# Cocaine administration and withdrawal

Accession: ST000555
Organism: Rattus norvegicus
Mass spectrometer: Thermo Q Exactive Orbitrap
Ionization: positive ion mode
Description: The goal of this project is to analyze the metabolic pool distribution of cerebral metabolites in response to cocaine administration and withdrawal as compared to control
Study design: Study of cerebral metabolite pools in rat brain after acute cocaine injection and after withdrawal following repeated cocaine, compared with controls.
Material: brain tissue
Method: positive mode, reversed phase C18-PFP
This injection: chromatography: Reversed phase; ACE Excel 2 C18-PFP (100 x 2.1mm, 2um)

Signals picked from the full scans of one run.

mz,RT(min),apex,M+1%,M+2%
425.7,1.35,8.5e4,18,-
269.2,1.35,2.7e4,-,-
206.2,1.36,1.2e5,20,-
367.4,1.36,2.9e4,-,-
411.2,1.36,2.8e4,-,-
205.2,1.37,6.9e4,-,-
367.7,1.37,5.7e4,-,-
551.0,1.37,4.2e4,-,-
400.1,1.37,3.5e4,-,-
278.1,1.37,8.4e4,-,-
425.1,1.37,5.5e4,-,-
235.0,1.37,2.7e4,-,-
290.1,1.37,2.7e4,-,-
361.1,1.38,1.2e5,22,12
579.4,1.38,1.2e5,-,-
255.3,1.38,8.2e4,30,-
510.2,1.38,4.2e4,37,18
96.0,1.38,4.2e4,-,-
530.2,1.38,2.8e4,39,-
146.2,1.39,7.4e4,-,-
242.2,1.39,5.9e4,25,-
150.3,1.39,5.8e4,-,-
232.1,1.39,5.4e4,-,-
580.0,1.39,4.2e4,-,-
379.5,1.39,2.6e4,-,-
383.2,1.39,1.0e5,33,-
180.2,1.39,8.2e4,-,-
353.5,1.39,6.5e4,30,-
236.1,1.39,5.0e4,-,-
101.2,1.39,4.1e4,-,-
389.2,1.39,4.0e4,-,-
408.1,1.39,3.9e4,-,-
280.2,1.39,3.9e4,-,-
141.2,1.39,3.9e4,-,-
382.5,1.39,3.4e4,-,-
200.1,1.39,3.3e4,-,-
253.2,1.39,3.0e4,-,-
293.3,1.39,2.7e4,-,-
151.0,1.40,1.2e5,-,-
258.1,1.40,7.0e4,-,-
